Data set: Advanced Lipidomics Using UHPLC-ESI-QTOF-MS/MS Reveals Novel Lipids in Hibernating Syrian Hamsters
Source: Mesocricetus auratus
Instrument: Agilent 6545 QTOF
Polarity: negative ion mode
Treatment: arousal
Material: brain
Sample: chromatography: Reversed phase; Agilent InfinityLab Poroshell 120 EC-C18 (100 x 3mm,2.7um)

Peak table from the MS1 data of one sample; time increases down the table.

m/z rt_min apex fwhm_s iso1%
293.177 3.54 2.3e3 5 -
374.275 3.54 2.2e3 4 -
396.279 3.54 2.2e3 3 -
441.279 3.54 2.2e3 6 -
726.318 3.54 1.9e3 3 36
667.532 3.54 1.9e3 3 48
449.257 3.54 1.4e3 4 29
394.281 3.54 1.3e3 4 -
459.236 3.54 1.2e3 6 -
617.079 3.54 1.1e3 5 -
808.321 3.54 1.0e3 3 41
611.525 3.54 7.8e2 4 -
410.279 3.54 7.6e2 6 -
588.306 3.54 7.6e2 4 -
562.312 3.55 4.6e3 4 31
422.274 3.55 2.3e3 5 -
608.392 3.55 2.1e3 3 31
265.147 3.55 1.5e3 5 -
239.066 3.55 9.6e2 32 -
543.060 3.55 9.1e2 3 -
127.054 3.55 9.0e2 4 -
637.085 3.55 7.3e2 5 -
618.080 3.55 7.6e2 3 42
421.278 3.55 7.2e2 5 -
471.334 3.56 1.5e3 59 -
102.973 3.56 7.9e2 23 -
435.287 3.57 2.0e3 4 28
439.306 3.57 1.3e3 3 -
271.227 3.57 7.1e2 24 -
471.276 3.59 1.0e3 9 45
444.878 3.60 8.8e2 28 -
373.307 3.60 2.2e3 4 24
377.305 3.62 1.3e3 4 -
468.281 3.62 9.3e2 5 -
397.294 3.62 8.6e2 4 -
169.972 3.62 7.5e2 6 -
182.935 3.63 1.0e3 6 -
506.324 3.64 4.4e3 3 32
670.331 3.64 7.9e2 3 -
588.327 3.65 9.2e2 4 -
379.320 3.66 1.1e3 5 -
375.290 3.67 7.5e2 4 -
391.261 3.68 7.7e2 4 -
169.984 3.70 9.9e2 19 -
242.176 3.71 1.5e3 4 -
111.004 3.72 2.7e3 35 -
156.943 3.73 1.2e3 25 -
297.047 3.74 3.7e3 4 33
149.009 3.74 2.9e3 3 -
240.059 3.74 2.4e3 3 -
677.158 3.74 1.3e3 3 65
241.056 3.75 2.0e3 3 -
645.129 3.75 1.6e3 4 56
721.165 3.75 1.4e3 3 71
703.155 3.75 8.8e2 3 -
399.322 3.75 2.4e3 4 34
178.944 3.76 1.0e3 16 -
176.949 3.77 1.3e3 25 -
405.336 3.78 1.6e3 3 41
410.985 3.78 8.7e2 6 -
514.324 3.79 7.2e2 39 -
556.260 3.80 7.9e2 37 -
146.966 3.80 2.3e3 44 -
555.259 3.82 1.6e3 35 -
383.293 3.84 8.0e2 4 -
355.284 3.84 7.3e2 20 -
1006.009 3.85 1.3e3 24 -
379.321 3.85 7.4e2 4 -
806.987 3.85 7.9e2 41 -
154.947 3.86 9.6e2 28 -
628.320 3.88 1.1e3 4 -
546.317 3.89 1.4e3 4 31
110.007 3.90 1.5e3 11 -
485.068 3.90 3.5e3 4 27
242.175 3.91 2.1e3 4 -
157.123 3.91 1.2e3 5 -
468.281 3.91 1.2e3 4 -
713.129 3.91 1.1e3 3 -
329.046 3.91 8.7e2 4 -
321.279 3.92 1.4e3 4 36
363.291 3.93 1.0e3 3 -
441.319 3.93 9.8e2 16 -
351.232 3.94 1.3e3 3 -
627.556 3.95 2.9e3 3 42
393.267 3.96 9.9e2 3 -
102.974 3.96 8.5e2 13 -
239.063 3.96 8.0e2 4 -
611.276 3.97 3.5e3 5 31
691.553 3.97 3.5e3 3 54
589.517 3.97 2.7e3 3 42
368.241 3.97 2.2e3 4 28
391.261 3.97 2.0e3 5 -
689.557 3.97 1.8e3 4 52
671.520 3.97 1.7e3 3 45
421.298 3.97 1.6e3 4 36
753.523 3.97 1.5e3 3 49
509.431 3.97 1.5e3 4 50
735.267 3.97 1.4e3 5 -
569.267 3.97 1.3e3 4 43
405.260 3.97 9.6e2 3 -
651.268 3.97 9.5e2 5 -
490.330 3.97 7.8e2 4 50
529.273 3.98 5.2e3 4 26
703.572 3.98 2.4e3 4 47
1204.265 3.98 2.1e3 4 35
693.277 3.98 1.7e3 5 42
487.261 3.98 1.6e3 4 29
349.273 3.98 1.6e3 4 -
393.335 3.98 1.3e3 4 -
835.527 3.98 1.0e3 3 54
817.269 3.98 9.3e2 5 41
341.222 3.98 9.3e2 5 -
917.526 3.98 7.9e2 3 -
395.266 3.98 7.9e2 7 -
379.252 3.99 2.0e3 4 33
617.079 3.99 9.1e2 9 -
479.372 3.99 8.4e2 7 -
373.045 3.99 7.7e2 6 -
610.577 4.00 1.1e3 2 58
517.298 4.00 8.6e2 31 -
407.281 4.01 1.9e3 17 -
170.969 4.02 7.3e2 4 -
311.295 4.03 7.9e2 7 -
441.298 4.03 7.0e2 2 -
518.297 4.03 6.9e2 26 -
379.321 4.04 9.4e2 4 -
373.296 4.05 3.9e3 3 24
369.300 4.07 1.6e3 57 -
419.352 4.08 1.9e3 3 35
473.285 4.09 3.2e3 4 -
407.269 4.09 2.9e3 3 27
799.107 4.09 2.1e3 3 55
555.288 4.09 2.0e3 4 35
491.358 4.09 1.4e3 4 39
637.290 4.09 1.3e3 4 40
239.064 4.09 1.3e3 13 -
417.276 4.09 7.3e2 4 -
717.569 4.10 1.0e3 4 66
405.271 4.10 8.8e2 2 -
394.257 4.10 8.0e2 5 -
839.122 4.10 7.7e2 2 -
149.978 4.10 1.8e3 44 -
519.292 4.10 1.2e3 32 -
719.292 4.10 7.5e2 3 -
412.343 4.11 2.7e3 4 33
151.995 4.11 1.9e3 43 -
715.973 4.11 1.7e3 140 -
474.289 4.11 7.9e2 5 -
405.336 4.13 1.2e3 4 40
433.292 4.14 9.9e2 3 -
385.293 4.15 9.3e2 3 -
265.253 4.16 2.1e3 4 29
375.266 4.16 1.8e3 3 -
595.530 4.16 8.1e2 3 54
942.005 4.17 9.0e2 103 -
423.309 4.19 2.0e3 4 -
667.587 4.19 1.4e3 3 61
403.264 4.19 1.2e3 41 -
419.261 4.19 1.2e3 3 42
683.069 4.19 7.5e2 5 -
534.356 4.19 7.5e2 2 -
403.303 4.20 3.3e3 3 28
424.311 4.20 9.4e2 4 -
437.273 4.20 9.4e2 4 -
402.308 4.20 8.7e2 3 -
422.313 4.20 7.3e2 3 -
425.305 4.20 1.5e3 4 -
477.288 4.20 1.1e3 3 35
185.944 4.20 1.0e3 11 -
169.984 4.21 8.1e2 12 -
495.368 4.25 7.1e2 5 -
941.003 4.25 4.4e3 208 -
355.321 4.26 1.0e3 10 -
517.297 4.26 7.1e2 4 -
443.336 4.28 3.2e3 3 34
521.274 4.28 1.5e3 15 -
719.147 4.29 1.8e3 3 69
381.336 4.29 1.5e3 5 33
385.310 4.29 1.0e3 4 -
528.963 4.29 7.2e2 53 -
487.064 4.30 4.4e3 3 28
485.068 4.30 3.0e3 4 31
373.044 4.30 1.0e3 6 -
329.045 4.30 8.7e2 3 -
477.288 4.30 3.0e3 5 31
293.176 4.30 2.8e3 7 23
439.270 4.30 2.4e3 5 37
182.970 4.30 1.9e3 18 -
345.014 4.30 1.3e3 6 -
452.303 4.30 1.0e3 7 -
485.271 4.30 8.1e2 5 -
641.089 4.30 7.7e2 4 43
512.988 4.30 7.4e2 16 -
319.230 4.31 3.5e3 4 20
511.016 4.31 2.9e3 122 -
469.026 4.31 2.8e3 88 -
593.019 4.31 2.2e3 122 28
418.147 4.31 2.0e3 5 -
429.013 4.31 1.8e3 120 -
183.004 4.31 1.7e3 8 -
715.608 4.31 1.6e3 3 48
450.305 4.31 1.6e3 6 -
431.337 4.31 1.3e3 4 37
309.172 4.31 1.1e3 6 -
316.075 4.31 1.1e3 3 -
306.995 4.31 9.5e2 18 -
422.997 4.31 7.8e2 11 -
698.964 4.31 7.6e2 3 -
633.012 4.31 7.5e2 13 -
635.005 4.31 7.3e2 17 -
841.000 4.31 7.1e2 7 -
410.984 4.31 7.0e2 14 -
387.025 4.32 4.4e3 189 -
424.311 4.32 3.8e3 4 -
402.306 4.32 3.3e3 4 -
305.022 4.32 2.8e3 199 -
265.147 4.32 2.3e3 6 -
722.598 4.32 2.1e3 3 -
422.313 4.32 1.8e3 5 -
127.054 4.32 1.6e3 6 -
759.560 4.32 1.5e3 3 46
763.607 4.32 1.4e3 3 39
743.599 4.32 1.4e3 3 50
427.017 4.32 1.1e3 18 -
551.012 4.32 1.1e3 55 -
485.306 4.32 1.1e3 4 -
457.226 4.32 1.1e3 4 -
580.394 4.32 1.0e3 5 52
501.239 4.32 7.9e2 4 -
717.008 4.32 7.8e2 96 -
683.582 4.32 7.1e2 4 -
466.309 4.33 3.8e3 109 -
451.302 4.33 3.3e3 7 -
468.281 4.33 3.3e3 8 -
297.152 4.33 2.9e3 5 22
101.933 4.33 2.6e3 14 -
487.266 4.33 1.5e3 6 44
799.010 4.33 9.6e2 7 -
508.355 4.33 9.0e2 9 -
553.004 4.33 7.7e2 20 -
461.271 4.33 7.6e2 5 -
337.301 4.34 1.1e3 5 -
102.932 4.34 9.2e2 17 -
408.283 4.35 1.1e3 16 -
534.356 4.35 8.6e2 3 -
469.306 4.35 2.8e3 10 36
395.312 4.36 1.9e3 4 -
455.278 4.37 9.0e2 11 -
401.337 4.39 2.2e3 3 27
445.255 4.39 7.2e2 22 -
397.331 4.41 2.9e3 64 -
238.074 4.41 7.3e2 13 -
172.830 4.42 1.3e3 66 -
407.352 4.43 7.1e2 4 -
383.315 4.44 1.6e3 56 -
942.005 4.44 1.1e3 106 -
465.357 4.45 8.9e2 3 -
186.113 4.45 6.9e2 67 -
468.281 4.45 2.8e3 19 -
168.835 4.47 1.2e3 39 -
156.942 4.47 1.2e3 118 -
200.892 4.47 9.4e2 33 -
167.975 4.48 1.8e3 10 -
487.063 4.48 8.7e2 4 -
487.255 4.48 7.0e2 74 -
170.968 4.49 8.5e2 9 -
641.090 4.49 8.3e2 4 -
174.827 4.49 8.1e2 8 -
485.068 4.49 7.1e2 3 -
430.982 4.49 6.9e2 23 -
643.085 4.50 9.1e2 4 56
146.008 4.52 7.1e2 47 -
158.974 4.53 1.3e3 61 -
317.284 4.53 8.0e2 3 -
241.179 4.53 7.7e2 5 -
170.832 4.54 2.0e3 29 -
431.336 4.55 2.8e3 3 27
101.001 4.55 7.7e2 34 -
361.310 4.55 5.4e3 3 24
1062.017 4.56 7.5e2 5 93
896.182 4.56 7.1e2 3 69
398.335 4.57 9.7e2 34 -
369.336 4.58 7.3e2 7 -
543.383 4.59 2.5e3 4 38
228.938 4.59 2.2e3 41 -
606.378 4.60 8.4e2 4 -
551.028 4.60 7.4e2 6 -
579.359 4.60 7.3e2 3 -
158.938 4.61 1.2e3 17 -
518.297 4.64 7.0e2 17 -
569.399 4.65 9.7e2 3 38
555.259 4.65 8.5e2 37 33
349.311 4.66 1.0e3 5 29
223.026 4.67 4.1e3 4 -
239.061 4.67 2.6e3 5 -
411.347 4.67 2.2e3 53 -
165.040 4.67 7.3e2 5 -
146.966 4.70 2.3e3 39 -
915.597 4.70 2.2e3 4 66
387.326 4.71 8.5e2 4 -
102.974 4.73 9.5e2 57 -
1006.008 4.74 1.4e3 167 -
174.953 4.74 9.7e2 7 -
457.352 4.74 7.2e2 4 -
414.358 4.75 1.1e3 3 26
439.320 4.75 1.0e3 9 32
412.350 4.79 8.6e2 45 -
265.007 4.80 1.2e3 5 -
793.166 4.81 5.6e3 3 76
149.009 4.81 5.3e3 4 14
297.046 4.81 4.0e3 4 27
820.185 4.81 3.4e3 4 72
869.202 4.81 2.1e3 4 81
851.191 4.81 8.9e2 3 73
616.362 4.81 8.5e2 3 50
373.044 4.81 7.3e2 4 -
440.375 4.82 1.8e3 4 41
868.205 4.82 9.2e2 4 -
825.194 4.82 9.1e2 3 79
1229.578 4.82 7.4e2 4 117
172.956 4.82 7.2e2 15 -
352.998 4.83 1.2e3 15 -
750.482 4.83 6.9e2 3 -
1240.569 4.84 7.6e2 3 77
1209.077 4.84 1.0e3 4 39
169.983 4.84 9.7e2 37 -
427.342 4.86 3.0e3 3 23
589.291 4.86 8.9e2 3 -
435.293 4.86 8.6e2 3 -
865.501 4.87 2.3e3 3 59
517.297 4.88 1.3e3 39 -
419.312 4.88 1.2e3 6 -
180.939 4.89 9.7e2 11 -
520.351 4.89 9.3e2 36 -
383.352 4.91 1.7e3 17 -
116.972 4.91 1.4e3 42 -
139.022 4.92 7.2e2 52 -
519.347 4.93 2.1e3 37 -
916.471 4.93 1.1e3 4 88
421.303 4.93 1.0e3 6 -
1084.031 4.97 4.0e3 5 107
1095.022 4.97 2.8e3 4 104
1136.023 4.97 1.8e3 4 94
471.368 4.99 1.8e3 3 31
1177.022 4.99 8.1e2 4 83
715.972 5.00 1.8e3 171 -
521.274 5.01 2.7e3 79 39
1115.019 5.03 4.4e3 4 106
468.281 5.03 4.2e3 53 -
470.277 5.03 4.2e3 136 -
149.978 5.03 2.6e3 168 -
1156.018 5.03 1.9e3 5 98
1126.010 5.03 1.6e3 4 99
1167.011 5.03 1.2e3 5 104
1137.505 5.03 7.8e2 4 81
1197.017 5.03 7.7e2 4 84
127.054 5.04 2.0e3 11 -
519.283 5.04 1.3e3 13 47
1127.014 5.04 1.1e3 4 73
431.335 5.07 7.0e2 4 -
471.279 5.08 1.5e3 113 -
669.603 5.08 1.1e3 2 37
641.571 5.08 1.0e3 3 48
421.307 5.09 5.2e3 4 29
405.337 5.09 2.4e3 4 33
607.420 5.09 2.3e3 4 41
970.202 5.09 8.2e2 3 71
421.367 5.09 7.9e2 3 -
551.016 5.14 8.8e2 5 -
188.959 5.15 9.5e2 22 -
537.377 5.17 7.1e2 4 51
170.968 5.19 7.6e2 21 -
143.991 5.20 2.1e3 22 -
551.011 5.20 1.1e3 25 -
929.517 5.20 1.1e3 4 51
865.501 5.22 8.6e2 3 60
200.892 5.22 7.8e2 20 -
454.392 5.23 8.0e2 4 -
325.310 5.24 5.1e3 6 23
1064.032 5.26 8.3e2 5 65
867.516 5.26 7.2e2 6 46
855.502 5.28 1.1e3 6 47
791.485 5.28 9.1e2 4 40
147.004 5.29 2.2e3 170 -
900.477 5.29 1.0e3 9 56
178.944 5.29 9.4e2 18 -
497.383 5.29 7.0e2 6 -
878.496 5.30 2.9e3 10 58
439.320 5.31 9.5e2 18 -
1039.925 5.31 8.2e2 111 54
142.019 5.34 1.2e3 55 -
941.003 5.34 5.1e3 171 -
905.517 5.34 2.4e3 3 40
841.501 5.34 1.3e3 5 54
938.986 5.35 2.7e3 5 -
939.486 5.35 1.2e3 5 -
949.475 5.36 1.2e3 5 122
938.484 5.38 2.2e3 5 -
426.366 5.40 1.1e3 46 -
571.415 5.41 1.3e3 5 26
